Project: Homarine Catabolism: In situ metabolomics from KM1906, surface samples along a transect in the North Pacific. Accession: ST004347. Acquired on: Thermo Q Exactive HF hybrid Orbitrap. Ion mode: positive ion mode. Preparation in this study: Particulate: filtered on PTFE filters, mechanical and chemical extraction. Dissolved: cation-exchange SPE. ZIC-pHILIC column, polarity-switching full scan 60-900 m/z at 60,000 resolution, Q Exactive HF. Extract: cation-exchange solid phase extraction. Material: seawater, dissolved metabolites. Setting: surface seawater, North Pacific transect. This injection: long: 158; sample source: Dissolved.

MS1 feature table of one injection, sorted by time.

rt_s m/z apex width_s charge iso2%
1076 77.039 4.0e4 7 - -
1076 788.812 3.8e4 8 - -
1076 325.885 3.5e4 22 - -
1076 535.781 3.1e4 11 - -
1076 70.041 2.2e4 22 - -
1076 531.886 2.2e4 8 - -
1076 521.819 2.0e4 12 - -
1076 141.091 2.0e4 111 - -
1076 265.178 1.9e4 42 - -
1076 143.107 1.9e4 23 - -
1076 662.769 1.7e4 24 - -
1076 185.117 1.6e4 10 - -
1076 183.102 1.5e4 21 - -
1077 278.862 7.0e4 15 - -
1077 142.061 6.8e4 441 - -
1077 569.828 5.8e4 12 - -
1077 597.792 4.8e4 13 1 -
1077 344.929 4.7e4 16 - -
1077 602.747 4.1e4 14 - -
1077 591.810 2.8e4 13 - -
1077 808.633 2.7e4 13 - -
1077 576.806 2.7e4 10 - -
1077 186.186 2.1e4 26 - -
1077 125.108 1.8e4 68 - -
1077 400.900 1.8e4 23 - -
1077 337.891 1.8e4 17 - -
1077 128.144 1.7e4 50 - -
1077 365.952 1.6e4 14 - -
1077 170.154 1.6e4 25 - -
1077 232.114 1.6e4 41 - -
1077 764.670 1.6e4 6 - -
1077 140.082 1.5e4 6 - -
1078 547.846 4.7e4 12 - -
1078 264.893 4.2e4 16 - -
1078 500.805 3.4e4 26 - -
1078 357.893 2.9e4 23 - -
1078 520.356 2.8e4 15 - -
1078 574.826 2.2e4 8 - -
1078 276.964 2.1e4 9 - -
1078 394.906 2.0e4 12 - -
1078 227.376 2.0e4 21 - -
1078 556.829 1.9e4 10 - -
1078 385.924 1.8e4 19 - -
1078 110.061 1.7e4 98 - -
1078 561.783 1.6e4 11 - -
1079 542.890 4.7e4 12 - -
1079 366.911 3.9e4 20 - -
1079 286.875 2.5e4 19 - -
1079 230.175 1.8e4 106 - -
1079 186.197 1.6e4 54 - -
1079 360.181 1.5e4 9 - -
1080 363.844 4.4e4 20 - -
1080 590.716 2.9e4 18 - -
1080 381.855 2.4e4 23 - -
1080 130.061 2.0e4 37 - -
1080 619.774 1.9e4 12 - -
1080 830.615 1.8e4 12 - -
1080 216.160 1.8e4 14 - -
1080 289.249 1.8e4 38 - -
1081 384.830 4.4e4 23 - -
1081 369.861 3.1e4 20 - -
1081 403.875 1.8e4 13 - -
1082 322.827 3.7e4 22 - -
1082 368.827 2.7e4 27 - -
1082 425.857 2.5e4 26 - -
1082 562.810 2.4e4 19 - -
1082 544.799 1.9e4 11 - -
1082 434.799 1.7e4 9 - -
1083 77.039 3.6e4 4 - -
1083 584.792 2.3e4 11 - -
1083 84.058 2.2e4 43 - -
1083 618.775 2.2e4 18 - -
1083 139.112 1.7e4 64 - -
1083 166.050 1.7e4 56 - -
1083 100.040 1.6e4 63 - -
1084 640.787 2.1e4 24 - -
1084 227.378 1.9e4 9 - -
1084 447.827 1.9e4 22 - -
1084 344.808 1.8e4 23 - -
1084 75.094 1.6e4 40 - -
1084 101.080 1.5e4 48 - -
1085 412.817 2.1e4 23 - -
1086 502.801 2.4e4 6 - -
1086 108.081 2.2e4 26 - -
1086 206.140 1.9e4 40 - -
1086 122.097 1.7e4 43 - -
1087 115.051 2.0e4 88 - -
1087 67.042 1.7e4 64 - -
1087 344.893 1.6e4 9 - -
1091 172.133 1.9e4 39 - -
1092 77.039 3.8e4 20 - -
1092 93.045 1.7e4 22 - -
1093 335.979 1.8e4 82 - -
1093 89.060 1.8e4 132 - -
1094 111.081 1.6e4 46 - -
1094 298.903 1.6e4 12 - -
1095 391.961 5.4e4 173 - -
1095 479.863 1.6e4 17 - -
1096 506.853 1.5e4 17 - -
1096 239.932 1.5e4 47 - -
1097 207.018 2.2e4 41 - -
1097 128.082 1.7e4 20 - -
1098 94.046 1.6e4 26 - -
1102 462.855 2.0e4 15 - -
1102 365.931 1.7e4 8 - -
1103 415.877 1.8e4 8 - -
1103 390.965 1.6e4 8 - -
1104 359.882 8.3e4 11 - -
1104 387.913 2.7e4 13 - -
1104 399.847 2.0e4 6 - -
1104 442.815 1.9e4 13 - -
1104 151.097 1.7e4 62 - -
1104 209.154 1.6e4 27 - -
1105 408.801 3.9e4 12 - -
1105 420.833 1.9e4 14 - -
1105 484.837 1.7e4 9 - -
1105 464.797 1.7e4 16 - -
1106 386.819 7.8e4 13 - -
1106 193.002 2.2e4 117 - -
1106 430.783 2.2e4 13 - -
1107 93.071 2.0e4 8 - -
1107 356.990 2.0e4 108 - -
1107 153.077 1.7e4 135 - -
1107 213.279 1.6e4 6 - -
1107 421.828 1.5e4 9 - -
1108 380.859 1.8e4 14 - -
1108 128.144 1.6e4 17 - -
1109 188.128 1.6e4 53 - -
1110 175.119 7.6e4 33 - -
1110 77.039 3.9e4 10 - -
1110 109.077 1.6e4 28 - -
1110 122.060 1.5e4 27 - -
1112 313.997 2.4e4 19 - -
1112 170.154 1.6e4 73 - -
1112 186.197 1.6e4 10 - -
1113 139.112 1.9e4 22 - -
1113 502.881 1.7e4 13 - -
1113 189.114 1.6e4 4 - -
1114 289.249 1.6e4 13 - -
1114 125.108 1.6e4 23 - -
1115 191.128 1.7e4 12 - -
1115 98.061 1.6e4 34 - -
1115 536.167 2.5e4 47 - -
1115 165.068 2.1e4 60 - -
1115 457.880 1.8e4 84 - -
1115 138.066 1.8e4 30 - -
1116 127.087 1.6e4 32 - -
1116 334.090 1.6e4 53 - -
1116 398.913 1.5e4 7 - -
1117 107.967 2.0e4 172 - -
1117 124.097 1.9e4 62 - -
1117 128.144 1.6e4 52 - -
1118 304.937 2.0e4 57 - -
1118 413.052 1.7e4 5 - -
1118 212.165 1.7e4 60 - -
1118 188.128 1.6e4 26 - -
1119 474.894 3.6e4 153 - -
1119 506.853 2.1e4 28 - -
1119 333.056 2.0e4 57 - -
1120 318.901 1.7e4 16 - -
1121 124.043 2.7e4 8 - -
1121 143.011 1.6e4 33 - -
1121 188.948 1.6e4 21 - -
1121 279.903 1.6e4 76 - -
1122 252.046 2.1e4 22 - -
1122 469.939 2.0e4 65 - -
1122 198.149 1.8e4 111 - -
1122 303.915 1.6e4 8 - -
1122 109.065 1.6e4 16 - -
1122 101.035 1.5e4 12 - -
1123 188.942 1.7e4 13 - -
1124 75.094 1.5e4 21 - -
1126 294.952 5.0e4 173 - -
1127 122.097 1.9e4 68 - -
1128 180.940 1.7e4 15 - -
1129 198.950 1.7e4 19 - -
1129 228.105 1.6e4 44 - -
1129 304.900 2.5e4 173 - -
1129 397.916 2.4e4 98 - -
1129 195.122 2.1e4 99 - -
1129 125.096 2.0e4 76 - -
1130 210.930 1.6e4 78 - -
1131 265.178 1.7e4 60 - -
1131 440.907 1.5e4 14 - -
1132 226.904 1.7e4 31 - -
1132 413.052 1.5e4 17 - -
1133 130.061 2.0e4 37 - -
1133 239.128 1.8e4 68 - -
1134 396.917 8.6e4 185 - -
1134 184.889 1.6e4 8 - -
1134 392.961 1.5e4 29 - -
1135 227.377 1.8e4 68 - -
1135 421.873 1.7e4 18 - -
1136 178.986 2.9e4 106 - -
1138 462.148 1.5e4 13 - -
1140 213.078 1.8e4 42 - -
1145 309.041 1.7e4 50 - -
1145 141.051 7.0e4 319 - -
1145 338.871 1.6e4 11 - -
1146 93.071 1.7e4 15 - -
